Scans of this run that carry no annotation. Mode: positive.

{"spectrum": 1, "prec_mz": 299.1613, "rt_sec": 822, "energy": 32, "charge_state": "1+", "mz": [84.960,252.895,254.852,255.864,271.859,281.053,281.193,283.048,285.031,285.863], "intensity": [43,47,52,100,47,53,47,96,68,47]}

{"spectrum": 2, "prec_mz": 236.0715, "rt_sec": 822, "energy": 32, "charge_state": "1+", "mz": [83.930,84.960,116.053,172.115,231.061], "intensity": [61,72,53,100,47]}

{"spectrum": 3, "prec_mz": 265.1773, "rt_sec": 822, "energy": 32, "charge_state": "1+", "mz": [57.070,72.937,80.949,84.960,95.085,128.965,146.975,172.973,190.987,201.866,202.987,206.868,208.884,220.997,227.953,232.934,232.995,236.954,237.909,251.007,265.177], "intensity": [5,5,4,9,4,4,8,4,4,3,10,4,5,11,9,4,7,5,4,9,100]}

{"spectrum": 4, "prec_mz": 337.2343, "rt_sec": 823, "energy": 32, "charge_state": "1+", "mz": [67.935,190.872,201.864,202.873,203.879,208.885,216.890,218.869,219.874,220.884,230.868,242.907,258.863,290.961,308.897,308.969,322.922,337.239], "intensity": [7,7,4,22,5,10,5,32,7,23,4,4,10,13,10,12,13,100]}

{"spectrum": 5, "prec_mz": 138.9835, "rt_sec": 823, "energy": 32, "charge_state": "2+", "mz": [76.778,111.239,219.478,256.864], "intensity": [95,85,100,94]}

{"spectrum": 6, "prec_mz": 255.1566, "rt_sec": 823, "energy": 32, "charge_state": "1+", "mz": [80.948,84.960,102.971,116.968,125.026,139.074,146.978,164.989,166.946,168.926,176.990,183.000,183.913,186.937,190.968,195.000,196.920,196.957,198.930,203.939,208.980,210.930,211.027,213.010,214.927,214.968,222.995,223.048,223.059,225.044,226.985,227.032,231.021,240.938,241.004,255.155], "intensity": [13,100,5,3,3,16,13,24,4,9,8,12,6,7,15,25,11,15,4,3,38,4,4,59,4,4,55,4,4,6,28,5,14,13,49,22]}

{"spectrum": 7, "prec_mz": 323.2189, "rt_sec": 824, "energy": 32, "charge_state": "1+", "mz": [72.937,80.948,84.938,102.948,144.995,163.003,188.857,190.873,191.877,202.875,206.869,207.136,207.875,208.883,209.888,215.004,218.867,220.883,224.880,226.894,232.885,236.879,248.877,252.874,277.095,290.925,308.935], "intensity": [38,10,23,16,10,8,11,40,15,12,27,14,11,100,10,10,46,20,18,11,9,12,13,11,20,17,70]}

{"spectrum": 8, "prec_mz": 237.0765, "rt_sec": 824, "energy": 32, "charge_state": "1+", "mz": [73.046,84.959,99.080,149.060,175.966,179.918,180.925,194.942,195.912,197.927,205.990,208.069,223.942,224.064,224.966], "intensity": [15,13,21,16,11,15,11,9,14,20,16,25,12,100,18]}

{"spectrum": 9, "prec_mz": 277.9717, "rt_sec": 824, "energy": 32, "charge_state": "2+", "mz": [52.244,72.937,84.959,90.947,93.070,129.971,147.982,165.054,165.991,179.108,205.987,209.883,221.116,231.968,235.170,236.170,263.871], "intensity": [14,18,21,18,17,16,26,18,20,25,71,25,19,20,100,29,19]}

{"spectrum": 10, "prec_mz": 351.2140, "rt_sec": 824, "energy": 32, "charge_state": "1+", "mz": [67.935,80.948,84.937,184.863,202.873,203.879,218.869,219.873,220.884,234.900,247.010,272.985,274.978,304.942,319.228,322.957,340.959,351.210], "intensity": [9,10,9,9,66,13,61,12,63,10,9,11,28,67,15,83,11,100]}

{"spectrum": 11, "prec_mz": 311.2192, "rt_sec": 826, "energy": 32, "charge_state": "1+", "mz": [80.948,84.960,91.875,134.944,146.975,208.885,218.869,225.043,265.009,284.884,296.918,311.220], "intensity": [2,2,1,1,1,1,1,2,1,1,2,100]}

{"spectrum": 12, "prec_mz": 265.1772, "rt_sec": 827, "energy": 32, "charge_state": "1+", "mz": [57.070,72.936,73.995,84.959,96.937,146.974,190.984,196.932,202.985,208.886,220.949,220.996,227.951,232.934,232.995,234.961,236.956,237.909,251.006,265.175], "intensity": [7,12,6,20,9,17,10,7,27,11,13,31,30,8,14,16,20,11,16,100]}

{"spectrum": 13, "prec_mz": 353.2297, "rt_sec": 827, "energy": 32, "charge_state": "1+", "mz": [80.949,88.952,217.874,266.983,324.956,339.152,353.233], "intensity": [3,6,3,5,4,5,100]}

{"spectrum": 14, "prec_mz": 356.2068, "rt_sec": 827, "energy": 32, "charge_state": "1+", "mz": [58.066,80.948,86.097,134.117,162.113,165.092,266.059,267.132,268.035,295.823,296.955,328.059,356.203], "intensity": [9,15,26,9,9,7,9,7,17,8,8,8,100]}

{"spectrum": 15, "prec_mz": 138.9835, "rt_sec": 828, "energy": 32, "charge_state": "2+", "mz": [61.564,112.885,113.919,121.454,203.768], "intensity": [86,83,91,78,100]}

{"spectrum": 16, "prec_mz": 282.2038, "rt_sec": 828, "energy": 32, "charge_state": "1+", "mz": [84.960,117.895,168.134,250.179,253.879], "intensity": [10,5,6,100,11]}

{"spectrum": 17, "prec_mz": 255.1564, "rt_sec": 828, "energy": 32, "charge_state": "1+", "mz": [57.071,69.094,80.948,84.960,95.086,102.970,116.968,139.073,146.979,150.974,164.988,166.945,168.926,176.987,183.001,186.936,190.970,195.001,196.921,196.958,203.939,208.978,211.027,212.944,213.010,222.995,225.045,226.934,226.990,227.029,231.021,240.940,241.005,241.943,241.998,255.157], "intensity": [4,4,15,100,5,5,4,14,12,6,22,5,6,5,11,9,15,29,8,10,7,39,5,3,47,55,6,6,28,11,12,12,40,4,4,30]}

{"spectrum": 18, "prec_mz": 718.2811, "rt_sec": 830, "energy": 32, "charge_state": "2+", "mz": [109.029,110.060,124.016,126.055,127.039,134.060,142.027,144.065,152.070,162.076,166.027,184.036,208.036,225.016,232.038,243.027,250.047,268.057,286.069,346.089,366.607,404.091,447.136,487.614,488.110,509.129,510.072,528.089,571.128,613.144,671.143,689.148,732.200,813.150,856.184,1150.471], "intensity": [20,7,21,15,21,12,26,30,18,95,7,9,9,11,9,32,17,38,100,10,11,11,34,28,6,29,7,25,35,6,6,21,28,8,9,7]}

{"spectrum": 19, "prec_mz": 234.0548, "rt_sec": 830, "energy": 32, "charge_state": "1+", "mz": [55.935,72.937,80.948,84.960,90.948,102.948,132.958,142.980,143.990,145.050,146.972,156.043,158.975,172.992,173.049,174.052,175.858,188.918,191.978,202.049,206.928,220.025], "intensity": [37,21,17,45,26,19,16,19,17,100,15,25,28,21,34,87,14,19,15,93,22,28]}

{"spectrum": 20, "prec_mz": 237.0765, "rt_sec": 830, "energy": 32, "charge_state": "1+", "mz": [73.047,74.047,75.944,80.948,84.960,99.080,107.051,149.059,173.866,179.917,179.963,195.911,196.920,197.927,205.990,208.031,208.069,223.944,224.065,224.958], "intensity": [15,8,6,9,19,28,9,10,9,11,9,17,10,19,23,13,21,17,100,14]}

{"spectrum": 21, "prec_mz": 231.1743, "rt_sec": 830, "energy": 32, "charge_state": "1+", "mz": [84.960,105.034,112.081,147.081,161.099,174.901,184.951,187.010,199.027,201.024,216.924,217.031,220.882,231.176], "intensity": [34,11,9,21,12,10,17,19,16,19,19,34,11,100]}

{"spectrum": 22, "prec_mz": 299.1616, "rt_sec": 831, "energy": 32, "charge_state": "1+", "mz": [84.960,253.847,255.863,268.993,270.820,271.861,272.855,281.049,283.041,285.028,285.862,299.164], "intensity": [8,7,9,5,5,9,6,7,5,11,8,100]}

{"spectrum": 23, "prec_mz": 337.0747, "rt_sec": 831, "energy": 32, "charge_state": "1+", "mz": [67.935,80.948,127.037,129.053,190.875,202.875,208.884,218.867,220.883,242.904,290.966,304.947,308.900,308.972,322.919,337.079], "intensity": [1,1,10,4,2,3,3,9,4,1,3,1,2,3,1,100]}

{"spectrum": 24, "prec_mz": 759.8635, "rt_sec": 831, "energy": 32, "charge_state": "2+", "mz": [291.806,295.802,297.817,307.802,308.804,313.801,377.879,379.851,380.732,397.903,398.910,404.899,405.875,406.876,435.922,437.919,439.916,440.923,453.927,454.934,512.853,556.879,584.896,594.889,596.897,597.901,598.890,599.893,600.893,612.888,613.899,755.861,757.863,759.852,920.830,921.849], "intensity": [8,5,5,5,5,6,7,4,4,11,4,5,18,4,11,6,44,8,15,5,4,5,12,5,16,8,100,33,8,9,4,5,25,8,11,5]}

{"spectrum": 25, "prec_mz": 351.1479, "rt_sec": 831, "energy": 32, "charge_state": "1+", "mz": [73.064,80.948,84.960,139.015,146.180,201.867,202.872,218.868,219.864,220.884,272.983,274.979,286.934,304.943,319.119,322.955,337.132], "intensity": [4,3,72,3,3,5,17,24,3,17,5,8,3,20,15,30,100]}

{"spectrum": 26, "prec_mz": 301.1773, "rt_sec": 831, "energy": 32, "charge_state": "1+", "mz": [55.055,56.050,57.070,67.055,69.070,79.054,81.070,82.065,83.086,84.960,93.070,95.086,107.085,109.101,127.010,155.039,173.050,175.044,193.057,252.270,253.272,254.846,265.272,272.853,282.279,283.282,287.041,287.866,301.181], "intensity": [2,3,2,2,3,2,3,2,2,3,2,3,2,2,2,2,5,8,5,3,6,2,6,2,14,74,2,2,100]}

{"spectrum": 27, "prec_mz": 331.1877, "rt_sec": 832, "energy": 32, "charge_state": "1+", "mz": [57.071,80.948,83.086,84.960,98.984,176.991,178.995,229.079,295.138,299.167,317.150], "intensity": [14,17,14,22,100,26,14,19,37,16,52]}

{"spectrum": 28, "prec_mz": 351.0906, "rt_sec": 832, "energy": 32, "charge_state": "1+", "mz": [51.940,80.947,83.086,84.960,88.093,174.026,201.250,201.864,202.874,203.882,216.895,218.869,219.871,220.884,234.896,258.863,272.980,274.981,304.942,319.123,322.956,336.939,337.132,351.093], "intensity": [3,4,3,71,3,3,3,4,25,3,3,26,4,23,5,5,4,12,22,12,27,6,100,28]}

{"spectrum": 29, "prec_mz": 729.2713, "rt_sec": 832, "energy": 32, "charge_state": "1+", "mz": [53.943,58.923,72.905,80.948,195.158,212.756,272.831], "intensity": [85,79,90,81,82,100,82]}

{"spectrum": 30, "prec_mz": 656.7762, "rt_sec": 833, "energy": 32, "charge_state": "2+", "mz": [98.984,109.029,110.060,124.016,126.055,127.039,142.026,144.066,145.049,152.070,162.076,166.026,170.081,184.037,208.037,220.038,225.015,228.087,243.027,268.058,286.069,287.072,304.079,386.083,404.090,405.081,412.105,429.125,430.107,447.137,447.617,448.124,449.124,609.185,851.198,865.426], "intensity": [9,16,8,25,8,15,20,18,5,8,82,5,4,5,15,6,12,6,32,39,100,6,5,8,15,6,5,4,5,83,6,44,5,9,6,9]}

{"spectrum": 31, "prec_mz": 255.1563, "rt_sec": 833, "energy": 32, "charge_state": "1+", "mz": [57.071,80.948,81.070,84.960,102.972,139.074,146.979,150.974,164.989,168.926,176.990,180.924,183.000,185.011,186.937,190.968,195.000,195.104,196.920,196.957,203.942,208.979,211.029,212.946,212.961,213.010,222.995,223.098,225.045,226.935,226.982,227.032,231.021,240.939,241.006,255.159], "intensity": [12,15,4,100,4,13,13,4,22,5,7,4,10,4,8,17,29,12,7,16,5,43,8,4,5,49,58,8,6,5,27,6,9,11,39,23]}

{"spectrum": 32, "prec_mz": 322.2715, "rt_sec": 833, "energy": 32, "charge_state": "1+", "mz": [55.935,72.937,84.938,84.960,92.085,102.948,144.999,190.873,206.869,208.883,218.870,220.886,224.878,226.897,236.880,302.782,308.934,322.269], "intensity": [14,38,14,16,12,12,11,43,42,100,44,28,16,21,18,23,78,83]}

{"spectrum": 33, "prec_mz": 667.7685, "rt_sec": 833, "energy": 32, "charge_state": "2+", "mz": [156.927,157.513,206.445,265.008,286.071,398.835,427.064,441.277,915.311], "intensity": [62,74,56,100,80,57,80,69,62]}

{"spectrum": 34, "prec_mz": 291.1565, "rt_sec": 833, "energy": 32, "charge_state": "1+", "mz": [72.937,84.960,99.935,102.947,176.080,202.873,205.121,208.883,218.867,219.874,220.883,224.878,249.185,259.112,259.169,263.093,263.824,276.945], "intensity": [7,12,7,10,19,10,8,17,65,16,32,9,100,14,9,16,9,20]}

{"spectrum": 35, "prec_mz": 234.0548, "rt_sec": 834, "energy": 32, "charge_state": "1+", "mz": [55.935,71.930,72.937,80.948,84.959,90.948,102.947,142.979,145.050,156.041,173.049,174.052,192.061,202.048,219.976,220.029], "intensity": [23,20,18,13,33,24,16,23,100,16,24,69,14,85,17,20]}

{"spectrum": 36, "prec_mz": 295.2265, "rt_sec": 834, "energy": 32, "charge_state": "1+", "mz": [54.938,67.054,84.960,90.948,174.899,190.872,195.877,201.863,204.875,208.884,213.885,218.866,221.114,225.887,226.893,236.877,248.902,250.894,251.867,254.888,266.823,268.902,277.218,280.915,281.913,295.224], "intensity": [19,12,30,13,24,41,26,15,14,75,24,21,16,26,23,71,38,79,20,42,52,39,30,18,48,100]}

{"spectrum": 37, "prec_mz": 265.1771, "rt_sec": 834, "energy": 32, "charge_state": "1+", "mz": [72.937,84.960,96.938,106.960,146.975,202.986,205.001,206.868,218.919,220.949,220.993,224.881,227.955,232.994,234.961,236.957,237.909,251.010], "intensity": [33,55,26,21,31,78,28,29,24,27,100,24,75,50,35,34,32,52]}

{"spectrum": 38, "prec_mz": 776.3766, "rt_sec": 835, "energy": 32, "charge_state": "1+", "mz": [80.947,84.976,276.942,439.915,598.893,717.736], "intensity": [35,32,33,100,44,33]}

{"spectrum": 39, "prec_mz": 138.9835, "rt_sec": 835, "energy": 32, "mz": [51.256,77.291,100.941], "intensity": [96,92,100]}

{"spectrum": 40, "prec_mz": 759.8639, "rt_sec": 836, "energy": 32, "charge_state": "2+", "mz": [276.950,279.805,291.806,303.805,307.805,309.817,377.881,397.906,405.875,406.879,423.890,435.920,437.922,439.916,440.921,453.929,454.927,467.914,512.853,538.875,556.875,584.904,596.900,597.893,598.890,599.112,599.894,600.892,612.885,743.880,755.869,757.866,759.867,918.832,919.833,920.833], "intensity": [4,4,7,5,6,4,4,7,12,4,4,12,6,38,8,12,4,4,4,5,4,11,17,8,100,4,32,8,9,4,4,25,5,5,4,9]}

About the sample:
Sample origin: Homo sapiens
Instrument: Thermo Q Exactive HF-X Orbitrap
Study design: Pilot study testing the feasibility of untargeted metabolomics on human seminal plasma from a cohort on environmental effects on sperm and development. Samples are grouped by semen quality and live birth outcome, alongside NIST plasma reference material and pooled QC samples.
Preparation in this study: Seminal plasma (50 µL) extracted with methanol containing tryptophan-d5, dried, reconstituted in water-methanol; reversed-phase UPLC HSS T3 C18, Q Exactive HF-X Orbitrap.
Birth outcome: Live birth
Clinical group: normal semen quality
Material: seminal plasma
Sample: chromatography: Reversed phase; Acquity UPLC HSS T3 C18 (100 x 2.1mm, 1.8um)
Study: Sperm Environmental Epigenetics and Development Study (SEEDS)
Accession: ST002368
